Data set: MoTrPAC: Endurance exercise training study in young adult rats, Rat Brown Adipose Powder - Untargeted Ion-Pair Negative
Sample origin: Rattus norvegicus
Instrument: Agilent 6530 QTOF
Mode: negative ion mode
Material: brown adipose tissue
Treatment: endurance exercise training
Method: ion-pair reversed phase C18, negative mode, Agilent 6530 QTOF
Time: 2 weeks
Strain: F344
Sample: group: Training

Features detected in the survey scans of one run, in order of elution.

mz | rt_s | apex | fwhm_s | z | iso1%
899.040 | 377 | 7.9e3 | 7 | - | -
557.003 | 377 | 6.7e3 | 6 | 1 | 21
1175.034 | 377 | 6.6e3 | 8 | 1 | 36
316.981 | 377 | 6.1e3 | 8 | - | -
654.977 | 377 | 5.8e3 | 9 | 1 | 20
1095.031 | 377 | 5.0e3 | 5 | 1 | 29
1197.017 | 377 | 3.7e3 | 13 | 1 | 40
835.002 | 377 | 3.7e3 | 5 | 1 | 30
236.949 | 377 | 3.6e3 | 4 | - | -
138.980 | 377 | 3.5e3 | 5 | - | -
160.963 | 377 | 3.4e3 | 5 | - | -
1012.984 | 377 | 3.3e3 | 9 | 1 | 28
386.902 | 377 | 2.5e3 | 4 | - | -
318.979 | 377 | 2.4e3 | 7 | - | -
1034.964 | 377 | 2.3e3 | 9 | - | -
932.979 | 377 | 2.1e3 | 6 | - | -
378.981 | 378 | 7.7e3 | 10 | - | -
341.026 | 378 | 6.1e3 | 5 | - | -
1099.040 | 378 | 5.7e3 | 6 | 1 | 38
281.005 | 378 | 5.6e3 | 4 | - | -
660.993 | 378 | 4.1e3 | 10 | - | -
936.990 | 378 | 3.8e3 | 10 | - | -
1117.010 | 378 | 2.3e3 | 12 | - | -
217.004 | 378 | 2.2e3 | 7 | - | -
247.014 | 379 | 2.5e3 | 3 | - | -
1037.930 | 381 | 7.8e3 | 4 | 1 | 37
1017.974 | 381 | 2.6e3 | 5 | - | -
900.988 | 382 | 2.2e3 | 7 | 1 | 44
243.968 | 382 | 2.2e3 | 6 | - | -
188.950 | 384 | 2.2e3 | 5 | - | -
647.030 | 385 | 4.5e3 | 9 | - | -
313.052 | 387 | 5.8e3 | 6 | - | -
406.318 | 387 | 3.6e3 | 6 | 1 | 42
325.008 | 387 | 3.5e3 | 7 | - | -
128.036 | 387 | 3.4e3 | 7 | - | -
277.024 | 388 | 8.3e3 | 8 | - | -
419.048 | 388 | 7.8e3 | 7 | 1 | 16
346.990 | 388 | 6.4e3 | 6 | - | -
477.033 | 388 | 5.3e3 | 18 | 1 | 24
266.959 | 388 | 4.4e3 | 14 | - | -
437.020 | 388 | 3.0e3 | 6 | - | -
387.082 | 388 | 2.3e3 | 7 | - | -
483.049 | 389 | 8.8e3 | 10 | - | -
359.026 | 389 | 7.0e3 | 7 | - | -
389.038 | 389 | 5.9e3 | 6 | - | -
236.971 | 389 | 4.5e3 | 18 | - | -
314.980 | 389 | 3.4e3 | 9 | - | -
589.045 | 389 | 3.3e3 | 7 | - | -
111.020 | 389 | 2.6e3 | 4 | - | -
471.041 | 389 | 2.6e3 | 5 | - | -
531.062 | 389 | 2.2e3 | 6 | - | -
354.935 | 389 | 2.1e3 | 5 | - | -
501.050 | 389 | 2.0e3 | 7 | - | -
324.088 | 390 | 5.1e3 | 6 | - | -
426.994 | 390 | 4.0e3 | 7 | - | -
320.997 | 390 | 3.4e3 | 5 | - | -
306.952 | 390 | 3.1e3 | 9 | - | -
208.983 | 390 | 2.8e3 | 9 | - | -
206.961 | 390 | 2.7e3 | 9 | - | -
368.972 | 390 | 2.6e3 | 8 | - | -
220.984 | 390 | 2.5e3 | 13 | - | -
450.974 | 390 | 2.1e3 | 13 | - | -
466.946 | 390 | 2.1e3 | 4 | - | -
247.014 | 391 | 9.6e3 | 9 | 1 | 11
329.017 | 391 | 6.6e3 | 8 | - | -
229.012 | 391 | 6.4e3 | 6 | - | -
171.027 | 391 | 5.8e3 | 7 | - | -
328.938 | 391 | 4.1e3 | 5 | - | -
411.020 | 391 | 3.9e3 | 7 | - | -
444.961 | 391 | 3.8e3 | 8 | - | -
236.948 | 391 | 3.7e3 | 15 | - | -
286.969 | 391 | 3.1e3 | 12 | - | -
146.984 | 391 | 3.1e3 | 5 | - | -
441.029 | 391 | 2.4e3 | 7 | - | -
287.052 | 391 | 2.4e3 | 5 | - | -
204.965 | 392 | 6.6e3 | 8 | - | -
511.024 | 392 | 5.5e3 | 6 | - | -
401.045 | 392 | 3.5e3 | 6 | - | -
336.963 | 392 | 3.5e3 | 7 | - | -
160.963 | 392 | 3.3e3 | 13 | - | -
272.975 | 392 | 2.2e3 | 15 | - | -
490.994 | 393 | 6.6e3 | 11 | - | -
499.015 | 393 | 5.6e3 | 9 | - | -
318.976 | 393 | 4.1e3 | 13 | - | -
428.994 | 393 | 3.9e3 | 13 | - | -
230.965 | 393 | 3.5e3 | 10 | - | -
388.957 | 393 | 3.3e3 | 10 | - | -
311.014 | 393 | 3.1e3 | 6 | - | -
506.963 | 393 | 2.9e3 | 13 | - | -
264.904 | 393 | 2.8e3 | 9 | - | -
242.965 | 393 | 2.7e3 | 13 | - | -
408.991 | 393 | 2.5e3 | 10 | - | -
609.000 | 393 | 2.5e3 | 8 | - | -
430.990 | 393 | 2.3e3 | 9 | - | -
316.980 | 394 | 9.8e3 | 14 | - | -
571.044 | 394 | 6.6e3 | 7 | - | -
387.005 | 394 | 6.1e3 | 10 | - | -
363.009 | 394 | 6.0e3 | 10 | - | -
276.941 | 394 | 5.7e3 | 10 | - | -
469.005 | 394 | 4.7e3 | 9 | - | -
